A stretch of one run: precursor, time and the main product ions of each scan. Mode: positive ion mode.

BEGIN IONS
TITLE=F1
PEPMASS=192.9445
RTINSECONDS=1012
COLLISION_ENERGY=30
107.9669 999
137.0963 91
END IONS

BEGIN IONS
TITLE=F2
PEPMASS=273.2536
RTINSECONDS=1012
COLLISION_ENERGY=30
61.7543 221
114.7446 256
212.9010 304
228.1965 999
END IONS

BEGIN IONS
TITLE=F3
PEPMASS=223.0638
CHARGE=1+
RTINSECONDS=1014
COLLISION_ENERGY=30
129.0064 72
207.0332 193
209.0115 83
210.0270 152
223.0639 999
END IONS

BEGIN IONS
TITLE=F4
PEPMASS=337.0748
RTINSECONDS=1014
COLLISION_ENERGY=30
98.8862 98
253.1292 115
278.2953 106
337.0752 999
END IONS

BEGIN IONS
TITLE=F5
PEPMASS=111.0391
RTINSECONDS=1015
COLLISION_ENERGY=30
69.0700 43
70.0652 68
78.9992 189
88.0047 999
97.0096 113
END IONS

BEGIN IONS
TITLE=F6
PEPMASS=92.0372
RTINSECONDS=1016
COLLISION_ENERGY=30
52.0186 999
65.0263 83
73.9564 61
89.0024 308
92.0371 122
END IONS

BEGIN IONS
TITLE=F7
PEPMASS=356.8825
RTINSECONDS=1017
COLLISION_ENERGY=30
107.9670 999
210.6361 43
END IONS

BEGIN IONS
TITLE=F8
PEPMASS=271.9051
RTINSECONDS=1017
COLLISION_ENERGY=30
74.1680 42
82.6208 44
101.6949 47
107.9669 999
135.9798 45
137.6230 50
END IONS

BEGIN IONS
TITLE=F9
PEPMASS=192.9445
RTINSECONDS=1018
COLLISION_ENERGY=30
107.9670 999
137.0961 79
END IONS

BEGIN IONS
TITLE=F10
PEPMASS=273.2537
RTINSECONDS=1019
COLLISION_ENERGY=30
112.0319 257
176.9517 328
212.8943 347
228.1956 999
END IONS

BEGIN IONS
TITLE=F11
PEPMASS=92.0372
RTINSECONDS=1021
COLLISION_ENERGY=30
52.0186 999
65.0262 124
89.0024 225
90.0010 63
92.0372 143
END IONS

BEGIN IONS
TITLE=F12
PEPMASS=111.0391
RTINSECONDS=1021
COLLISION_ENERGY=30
70.0653 63
78.9993 134
88.0047 999
97.0097 167
END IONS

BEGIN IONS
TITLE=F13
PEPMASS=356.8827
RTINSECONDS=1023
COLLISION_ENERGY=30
107.9669 999
END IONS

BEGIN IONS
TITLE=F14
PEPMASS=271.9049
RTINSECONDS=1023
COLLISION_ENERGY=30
62.0073 51
107.9668 999
255.1567 69
END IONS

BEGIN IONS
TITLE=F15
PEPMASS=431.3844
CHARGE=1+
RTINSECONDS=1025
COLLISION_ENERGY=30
91.0246 265
104.9338 282
107.9668 999
181.0006 276
END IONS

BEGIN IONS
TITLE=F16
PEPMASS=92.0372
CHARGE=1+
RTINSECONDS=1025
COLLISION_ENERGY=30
52.0186 999
65.0262 95
66.0213 65
89.0025 326
92.0371 178
END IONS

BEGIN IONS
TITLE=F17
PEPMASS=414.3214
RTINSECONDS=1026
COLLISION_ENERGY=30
61.0412 229
107.9668 999
121.9620 265
155.0877 228
351.2533 937
END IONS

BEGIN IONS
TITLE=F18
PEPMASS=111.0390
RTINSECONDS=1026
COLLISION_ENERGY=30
70.0653 70
78.9993 212
88.0047 999
97.0095 147
END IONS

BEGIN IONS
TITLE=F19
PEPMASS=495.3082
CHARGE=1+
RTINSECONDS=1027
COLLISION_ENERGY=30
51.9515 19
55.0322 34
107.9665 30
184.0739 24
210.7950 39
261.0739 19
495.3080 999
END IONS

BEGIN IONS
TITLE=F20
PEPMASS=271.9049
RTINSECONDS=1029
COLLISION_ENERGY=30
107.9669 999
194.8216 60
202.0537 66
END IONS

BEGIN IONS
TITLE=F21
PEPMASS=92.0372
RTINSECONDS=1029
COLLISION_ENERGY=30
52.0186 999
65.0263 59
79.9969 77
89.0025 371
92.0373 156
END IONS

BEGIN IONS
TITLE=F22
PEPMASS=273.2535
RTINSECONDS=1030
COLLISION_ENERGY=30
119.1617 312
228.1967 999
255.2109 383
END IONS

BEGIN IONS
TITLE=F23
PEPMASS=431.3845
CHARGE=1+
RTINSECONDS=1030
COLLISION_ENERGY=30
70.9535 451
107.9677 999
209.9376 874
212.7772 419
END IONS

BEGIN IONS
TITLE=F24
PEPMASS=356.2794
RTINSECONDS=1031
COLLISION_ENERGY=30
107.9669 999
193.9975 52
210.9983 108
309.9021 59
END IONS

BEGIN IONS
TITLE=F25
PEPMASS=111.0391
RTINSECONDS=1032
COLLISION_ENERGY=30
70.0652 63
78.9993 192
88.0047 999
97.0100 108
END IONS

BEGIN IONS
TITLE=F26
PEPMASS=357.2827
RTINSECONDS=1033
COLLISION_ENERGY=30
107.9670 999
154.8778 42
209.0745 49
209.0937 74
312.3315 41
END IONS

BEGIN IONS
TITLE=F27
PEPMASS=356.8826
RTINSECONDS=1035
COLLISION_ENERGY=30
107.9669 999
211.0371 53
296.2950 47
END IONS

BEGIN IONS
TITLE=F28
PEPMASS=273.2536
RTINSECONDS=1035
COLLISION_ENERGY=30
95.0865 308
107.0852 339
109.1010 312
119.0853 331
159.1168 414
180.0381 276
203.1432 429
211.0518 448
228.1958 999
END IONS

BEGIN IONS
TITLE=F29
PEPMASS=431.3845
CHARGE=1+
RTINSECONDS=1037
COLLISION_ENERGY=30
73.9331 328
107.9671 999
212.1844 377
216.9809 410
342.6805 430
END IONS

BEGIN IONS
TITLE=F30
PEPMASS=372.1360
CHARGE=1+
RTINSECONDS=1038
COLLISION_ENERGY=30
104.1390 206
107.9671 459
114.0056 223
228.2807 191
308.2188 224
327.0760 999
END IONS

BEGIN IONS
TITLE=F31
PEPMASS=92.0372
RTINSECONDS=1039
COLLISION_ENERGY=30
52.0186 999
59.9306 55
65.0262 60
89.0025 379
92.0373 200
END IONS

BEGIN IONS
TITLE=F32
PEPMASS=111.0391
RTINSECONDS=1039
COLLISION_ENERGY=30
70.0652 48
78.9993 230
88.0047 999
97.0096 153
END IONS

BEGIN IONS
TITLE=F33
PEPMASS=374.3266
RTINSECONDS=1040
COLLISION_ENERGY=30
54.1571 323
62.1331 409
67.3199 401
84.4380 345
94.0007 367
107.9667 999
110.2309 463
116.3097 327
205.9629 417
END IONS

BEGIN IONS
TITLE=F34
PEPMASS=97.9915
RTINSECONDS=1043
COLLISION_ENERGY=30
56.0498 176
56.9649 528
60.9625 124
72.9367 126
81.0705 999
END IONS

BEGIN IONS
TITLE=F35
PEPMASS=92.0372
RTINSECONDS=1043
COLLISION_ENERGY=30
52.0186 999
65.0261 94
79.8963 65
79.9970 103
89.0024 327
92.0371 160
END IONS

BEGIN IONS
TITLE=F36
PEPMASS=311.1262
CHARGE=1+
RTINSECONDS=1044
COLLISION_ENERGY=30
142.9387 318
209.2583 16
311.1264 999
END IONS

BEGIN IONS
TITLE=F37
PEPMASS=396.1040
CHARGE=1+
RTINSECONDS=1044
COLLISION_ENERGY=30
107.9669 51
142.9388 207
311.1265 999
END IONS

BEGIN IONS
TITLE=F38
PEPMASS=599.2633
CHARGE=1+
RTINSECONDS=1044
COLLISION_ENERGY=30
66.9108 60
142.9391 232
311.1263 999
521.4211 66
599.2625 425
END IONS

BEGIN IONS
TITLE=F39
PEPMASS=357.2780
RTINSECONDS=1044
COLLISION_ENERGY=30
55.8846 57
58.0893 57
69.2525 58
70.3459 56
75.5506 59
87.2744 69
105.1706 61
107.9668 999
188.7138 59
END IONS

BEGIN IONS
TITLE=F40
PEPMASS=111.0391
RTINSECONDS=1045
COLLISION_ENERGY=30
70.0651 65
78.9993 202
88.0047 999
97.0099 149
END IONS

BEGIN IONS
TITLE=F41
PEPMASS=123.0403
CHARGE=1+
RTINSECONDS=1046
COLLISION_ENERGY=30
81.0707 475
95.0495 999
END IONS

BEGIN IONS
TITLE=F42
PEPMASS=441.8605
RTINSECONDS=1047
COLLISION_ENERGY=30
70.4126 42
85.9039 40
107.9669 999
208.2987 155
303.4685 56
END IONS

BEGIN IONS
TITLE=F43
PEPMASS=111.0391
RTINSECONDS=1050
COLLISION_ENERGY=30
70.0651 41
78.9993 178
88.0047 999
97.0098 142
END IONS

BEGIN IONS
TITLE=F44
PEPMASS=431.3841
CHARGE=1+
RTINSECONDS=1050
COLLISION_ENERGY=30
67.0549 388
75.9323 411
95.0861 576
97.1015 418
107.9668 977
149.0305 379
253.1958 485
271.2044 973
398.1160 439
413.3033 999
END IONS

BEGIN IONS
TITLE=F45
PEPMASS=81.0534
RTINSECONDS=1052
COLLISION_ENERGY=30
54.0342 240
56.9651 823
79.0545 35
81.0533 999
END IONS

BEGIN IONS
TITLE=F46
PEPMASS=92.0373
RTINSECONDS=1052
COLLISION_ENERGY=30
52.0186 999
65.0261 96
79.9969 77
89.0024 381
92.0371 209
END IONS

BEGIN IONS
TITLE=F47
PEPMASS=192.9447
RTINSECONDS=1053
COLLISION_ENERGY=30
95.0856 47
107.9669 999
109.1010 46
135.1167 44
137.0963 132
END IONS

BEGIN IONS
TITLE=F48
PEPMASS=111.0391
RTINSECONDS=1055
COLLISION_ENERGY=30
70.0651 54
78.9993 215
88.0047 999
97.0098 182
END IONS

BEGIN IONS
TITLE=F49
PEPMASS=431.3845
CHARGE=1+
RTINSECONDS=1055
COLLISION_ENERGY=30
93.9000 369
107.9668 999
112.0697 337
118.1467 381
135.8183 411
140.8457 330
216.9321 428
END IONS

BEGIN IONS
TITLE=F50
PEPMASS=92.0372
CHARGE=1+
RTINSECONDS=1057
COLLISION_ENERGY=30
52.0186 999
65.0262 64
70.9234 49
89.0027 326
92.0372 183
END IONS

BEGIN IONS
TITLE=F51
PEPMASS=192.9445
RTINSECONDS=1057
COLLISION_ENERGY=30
107.9669 999
135.1170 50
137.0961 98
175.1483 46
END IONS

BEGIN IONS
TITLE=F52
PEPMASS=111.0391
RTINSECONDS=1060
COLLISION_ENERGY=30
78.9993 191
88.0047 999
97.0097 165
END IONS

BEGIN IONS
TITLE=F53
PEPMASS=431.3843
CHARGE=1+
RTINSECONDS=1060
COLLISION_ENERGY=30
104.1540 307
107.9669 999
236.9946 315
END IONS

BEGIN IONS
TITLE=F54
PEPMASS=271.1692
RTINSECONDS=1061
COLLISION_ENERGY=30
107.9670 95
195.0404 16
228.9938 16
256.1465 19
271.1696 999
END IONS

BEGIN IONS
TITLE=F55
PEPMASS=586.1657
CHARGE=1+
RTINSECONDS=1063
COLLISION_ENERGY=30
95.1216 700
107.9669 928
212.8882 999
217.8311 751
218.9386 820
218.9719 813
263.7980 671
421.6764 792
441.4566 927
END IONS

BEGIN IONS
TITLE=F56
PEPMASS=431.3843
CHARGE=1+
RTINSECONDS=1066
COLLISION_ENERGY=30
66.0394 215
72.9016 213
107.9669 999
167.0713 306
193.1584 301
220.1335 290
250.2920 239
250.7748 260
END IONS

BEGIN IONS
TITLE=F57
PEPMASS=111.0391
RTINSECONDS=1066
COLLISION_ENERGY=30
70.0651 46
78.9994 190
88.0047 999
97.0098 173
END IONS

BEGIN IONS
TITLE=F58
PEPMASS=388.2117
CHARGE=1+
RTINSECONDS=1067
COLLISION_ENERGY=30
59.6917 413
60.1210 418
68.2135 472
84.7289 426
89.5139 443
90.7755 387
163.0755 476
209.6705 999
END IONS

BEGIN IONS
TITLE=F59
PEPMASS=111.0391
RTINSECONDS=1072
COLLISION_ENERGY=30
78.9993 198
88.0047 999
97.0098 99
END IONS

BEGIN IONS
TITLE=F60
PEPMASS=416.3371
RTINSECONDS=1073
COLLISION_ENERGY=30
52.9715 330
107.9670 999
117.8688 335
274.0325 440
353.2683 749
END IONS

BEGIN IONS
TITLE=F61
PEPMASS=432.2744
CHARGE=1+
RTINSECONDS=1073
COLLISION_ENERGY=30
107.9668 393
163.0226 196
197.0822 999
303.1614 286
377.8161 220
END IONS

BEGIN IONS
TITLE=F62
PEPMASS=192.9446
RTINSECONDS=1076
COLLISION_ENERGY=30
107.9669 999
109.1011 42
135.1165 42
137.0958 101
175.1482 52
END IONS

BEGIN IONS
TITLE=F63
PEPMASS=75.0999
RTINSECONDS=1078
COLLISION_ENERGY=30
72.0281 27
73.3495 11
75.1000 999
END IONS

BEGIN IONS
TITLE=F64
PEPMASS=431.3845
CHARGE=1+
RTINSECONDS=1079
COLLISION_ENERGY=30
52.9848 295
81.0701 361
107.9668 999
145.0609 357
326.2702 453
413.3000 456
END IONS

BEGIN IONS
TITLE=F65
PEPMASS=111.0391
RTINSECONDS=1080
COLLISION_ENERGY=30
78.9993 225
88.0047 999
97.0098 142
END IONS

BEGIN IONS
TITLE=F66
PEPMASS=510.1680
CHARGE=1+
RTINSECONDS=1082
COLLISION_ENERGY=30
53.8068 255
54.3147 216
78.4832 243
81.4778 218
107.9670 999
115.5465 263
130.5780 249
223.0652 328
429.0920 425
END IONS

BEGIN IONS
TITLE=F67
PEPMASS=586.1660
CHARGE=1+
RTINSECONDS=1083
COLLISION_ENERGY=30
107.9669 348
108.2761 306
208.4899 999
406.5408 294
END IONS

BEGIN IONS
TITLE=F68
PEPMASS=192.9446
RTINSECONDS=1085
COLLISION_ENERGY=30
107.9669 999
137.0966 86
175.1482 47
END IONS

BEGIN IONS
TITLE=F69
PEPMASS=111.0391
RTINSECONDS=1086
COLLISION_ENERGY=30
78.9993 211
88.0047 999
97.0099 146
END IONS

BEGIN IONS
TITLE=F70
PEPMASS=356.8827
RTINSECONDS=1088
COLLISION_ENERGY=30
107.9669 999
214.2508 40
END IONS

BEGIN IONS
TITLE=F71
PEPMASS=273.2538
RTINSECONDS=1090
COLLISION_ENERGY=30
62.0603 568
228.1963 999
231.2499 369
END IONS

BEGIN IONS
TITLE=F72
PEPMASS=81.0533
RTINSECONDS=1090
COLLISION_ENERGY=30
54.0342 124
56.9651 598
81.0533 999
END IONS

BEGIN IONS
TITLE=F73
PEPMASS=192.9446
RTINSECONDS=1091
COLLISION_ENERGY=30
107.9669 999
137.0963 112
END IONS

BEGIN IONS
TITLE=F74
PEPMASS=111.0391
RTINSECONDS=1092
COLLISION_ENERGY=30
78.9994 194
88.0046 999
97.0097 172
END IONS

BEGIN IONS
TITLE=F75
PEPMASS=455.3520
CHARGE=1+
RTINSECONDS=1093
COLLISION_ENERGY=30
95.0856 909
109.1011 330
149.1321 293
152.8028 262
169.8179 250
200.1857 237
261.1848 391
289.2718 256
437.3417 547
455.3495 999
END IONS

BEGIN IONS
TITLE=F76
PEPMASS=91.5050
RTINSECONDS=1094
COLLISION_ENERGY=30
52.0185 914
59.9305 128
65.0262 104
79.9972 176
82.0139 70
89.0024 999
END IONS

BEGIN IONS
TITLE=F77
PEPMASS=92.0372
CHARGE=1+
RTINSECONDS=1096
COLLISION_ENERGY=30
52.0186 999
65.0260 99
79.9970 115
89.0025 491
90.0012 102
92.0372 170
END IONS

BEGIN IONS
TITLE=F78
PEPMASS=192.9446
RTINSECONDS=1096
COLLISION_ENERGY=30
107.9668 999
137.0965 71
END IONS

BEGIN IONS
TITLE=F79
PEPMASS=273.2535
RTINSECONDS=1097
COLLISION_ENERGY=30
228.1968 999
255.1744 720
END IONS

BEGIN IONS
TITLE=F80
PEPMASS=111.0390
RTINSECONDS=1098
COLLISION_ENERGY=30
78.9993 193
88.0047 999
97.0098 141
END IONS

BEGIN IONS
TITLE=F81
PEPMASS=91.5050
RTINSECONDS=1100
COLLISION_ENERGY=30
52.0186 999
79.9971 170
89.0024 979
END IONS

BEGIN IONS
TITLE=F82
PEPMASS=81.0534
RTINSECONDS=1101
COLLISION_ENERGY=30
54.0342 187
56.9651 512
79.0544 25
81.0533 999
END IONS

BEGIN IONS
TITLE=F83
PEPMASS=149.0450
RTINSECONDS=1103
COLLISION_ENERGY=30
121.0286 979
149.0454 999
END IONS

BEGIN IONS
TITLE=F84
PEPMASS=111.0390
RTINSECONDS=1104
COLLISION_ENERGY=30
78.9993 202
88.0047 999
97.0097 166
END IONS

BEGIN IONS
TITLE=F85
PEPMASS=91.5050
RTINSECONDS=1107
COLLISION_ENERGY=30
52.0186 635
53.9968 46
59.9304 91
79.9970 136
89.0023 999
END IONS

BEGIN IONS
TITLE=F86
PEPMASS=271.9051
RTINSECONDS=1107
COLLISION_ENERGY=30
73.0288 77
83.0865 103
93.0708 93
107.9670 999
109.8524 74
155.1454 91
177.1853 80
208.9398 227
254.2484 95
END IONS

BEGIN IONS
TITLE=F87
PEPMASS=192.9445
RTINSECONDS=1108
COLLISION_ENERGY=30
107.9669 999
137.0962 77
END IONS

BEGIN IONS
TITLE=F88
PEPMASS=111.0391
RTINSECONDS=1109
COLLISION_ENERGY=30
78.9993 194
88.0047 999
97.0098 127
END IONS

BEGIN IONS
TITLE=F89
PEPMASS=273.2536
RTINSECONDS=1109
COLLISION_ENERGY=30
107.9667 221
213.7948 271
228.1961 999
259.1921 304
END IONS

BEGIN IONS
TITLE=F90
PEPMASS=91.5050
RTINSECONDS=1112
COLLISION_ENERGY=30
52.0185 891
55.9756 64
59.9303 165
65.0261 117
73.0839 71
79.9969 130
88.0048 122
89.0024 999
END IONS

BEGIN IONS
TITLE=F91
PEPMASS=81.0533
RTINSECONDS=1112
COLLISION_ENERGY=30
54.0341 169
56.9651 631
70.0126 29
79.0182 28
79.0547 30
81.0533 999
END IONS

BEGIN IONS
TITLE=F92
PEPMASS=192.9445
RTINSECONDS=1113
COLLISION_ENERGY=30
107.9669 999
137.0964 99
END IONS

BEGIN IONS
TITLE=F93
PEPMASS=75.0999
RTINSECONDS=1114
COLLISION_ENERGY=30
56.0489 8
56.0524 9
57.0532 13
58.0289 10
65.0608 10
72.0279 12
75.0999 999
END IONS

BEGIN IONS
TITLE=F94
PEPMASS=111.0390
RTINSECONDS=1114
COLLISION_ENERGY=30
78.9993 197
88.0046 999
97.0098 161
END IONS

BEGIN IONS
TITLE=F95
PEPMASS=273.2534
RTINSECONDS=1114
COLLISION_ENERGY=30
56.0710 210
87.0762 234
175.1478 296
228.1963 999
END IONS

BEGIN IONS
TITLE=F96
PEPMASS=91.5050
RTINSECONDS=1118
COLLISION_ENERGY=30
52.0185 919
59.9303 132
65.0262 99
69.9277 62
79.9969 270
89.0023 999
END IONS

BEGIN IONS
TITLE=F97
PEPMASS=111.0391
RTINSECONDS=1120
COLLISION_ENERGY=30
78.9993 217
88.0047 999
97.0097 146
END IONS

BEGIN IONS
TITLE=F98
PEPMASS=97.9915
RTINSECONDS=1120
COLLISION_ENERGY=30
56.9651 392
79.0545 190
81.0705 999
END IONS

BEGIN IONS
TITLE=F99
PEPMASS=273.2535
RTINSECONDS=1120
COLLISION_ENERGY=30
83.0862 229
84.9603 271
193.1609 283
228.1959 999
END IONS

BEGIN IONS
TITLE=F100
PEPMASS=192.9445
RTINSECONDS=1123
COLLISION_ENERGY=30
107.9669 999
137.0960 78
175.1483 44
END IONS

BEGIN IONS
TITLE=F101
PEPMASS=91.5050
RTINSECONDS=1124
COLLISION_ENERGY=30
52.0185 588
59.9304 101
65.0262 119
79.9971 182
89.0024 999
END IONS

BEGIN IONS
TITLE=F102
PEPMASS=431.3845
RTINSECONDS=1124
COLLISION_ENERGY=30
81.0704 492
95.0859 644
107.9670 999
109.1015 276
167.0703 468
209.9077 390
228.1972 415
346.2435 478
END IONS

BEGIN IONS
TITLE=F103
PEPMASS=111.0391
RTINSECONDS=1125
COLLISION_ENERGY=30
78.9993 205
88.0047 999
97.0098 130
END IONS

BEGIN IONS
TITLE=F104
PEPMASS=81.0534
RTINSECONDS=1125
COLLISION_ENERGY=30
54.0342 128
56.9651 692
70.0128 32
79.0546 29
81.0534 999
END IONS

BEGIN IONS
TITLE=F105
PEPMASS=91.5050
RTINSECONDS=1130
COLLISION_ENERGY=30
52.0185 496
59.9304 102
65.0262 53
79.9970 169
87.0156 47
89.0024 999
END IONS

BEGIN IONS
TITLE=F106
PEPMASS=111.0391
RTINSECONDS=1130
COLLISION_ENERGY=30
78.9993 239
88.0047 999
97.0098 147
END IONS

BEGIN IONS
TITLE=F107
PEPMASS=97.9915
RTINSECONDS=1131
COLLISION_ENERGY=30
56.9651 409
79.0545 112
81.0704 999
END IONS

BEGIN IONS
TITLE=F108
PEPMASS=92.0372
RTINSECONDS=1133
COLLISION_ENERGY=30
52.0186 999
59.9306 82
65.0262 98
66.0213 57
79.9969 111
89.0023 773
90.0012 137
92.0370 150
END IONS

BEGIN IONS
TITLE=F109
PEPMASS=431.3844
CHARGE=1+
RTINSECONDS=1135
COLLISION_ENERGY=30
67.0541 328
81.0703 446
83.0858 314
95.0857 763
107.9668 999
167.0705 327
169.9532 291
228.1960 521
271.7489 342
405.0833 334
END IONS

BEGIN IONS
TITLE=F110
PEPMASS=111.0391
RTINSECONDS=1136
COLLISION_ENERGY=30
78.9993 216
88.0047 999
97.0098 139
END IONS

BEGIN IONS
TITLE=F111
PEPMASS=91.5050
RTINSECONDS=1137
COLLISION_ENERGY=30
52.0186 523
59.9305 94
65.0260 40
66.0213 48
79.9970 160
89.0023 999
END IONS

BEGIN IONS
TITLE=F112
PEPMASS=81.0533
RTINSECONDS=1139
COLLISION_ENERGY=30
54.0342 167
56.9651 718
70.0127 39
79.0182 31
79.0545 31
81.0533 999
END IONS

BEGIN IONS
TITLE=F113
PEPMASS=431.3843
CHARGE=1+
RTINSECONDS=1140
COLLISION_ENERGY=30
81.0705 542
107.9670 999
228.1967 355
228.8210 304
302.0129 266
END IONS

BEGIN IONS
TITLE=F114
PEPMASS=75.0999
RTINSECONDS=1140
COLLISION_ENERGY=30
57.0448 12
60.9812 11
72.0279 11
75.0999 999
END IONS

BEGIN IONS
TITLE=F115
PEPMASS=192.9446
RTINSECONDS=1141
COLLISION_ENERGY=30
107.9669 999
137.0965 81
END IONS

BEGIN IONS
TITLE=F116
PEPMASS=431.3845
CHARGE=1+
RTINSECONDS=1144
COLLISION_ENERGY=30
81.0707 433
95.0856 557
107.9667 999
158.9822 315
163.1489 328
173.1327 354
212.2088 400
228.1949 384
391.7387 326
END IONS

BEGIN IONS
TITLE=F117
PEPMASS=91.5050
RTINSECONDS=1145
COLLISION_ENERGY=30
52.0186 652
59.9305 85
65.0263 64
76.9342 51
79.9972 219
88.0045 54
89.0024 999
END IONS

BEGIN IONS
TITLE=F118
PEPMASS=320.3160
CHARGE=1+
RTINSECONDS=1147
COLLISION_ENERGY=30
81.5843 473
85.8228 468
116.6849 406
127.7163 438
132.7084 552
172.4912 508
209.4880 999
272.0374 498
303.4657 558
END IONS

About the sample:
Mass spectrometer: Thermo Q Exactive Orbitrap
Study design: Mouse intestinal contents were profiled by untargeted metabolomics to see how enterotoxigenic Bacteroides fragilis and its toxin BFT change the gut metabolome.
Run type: pooled QC
Run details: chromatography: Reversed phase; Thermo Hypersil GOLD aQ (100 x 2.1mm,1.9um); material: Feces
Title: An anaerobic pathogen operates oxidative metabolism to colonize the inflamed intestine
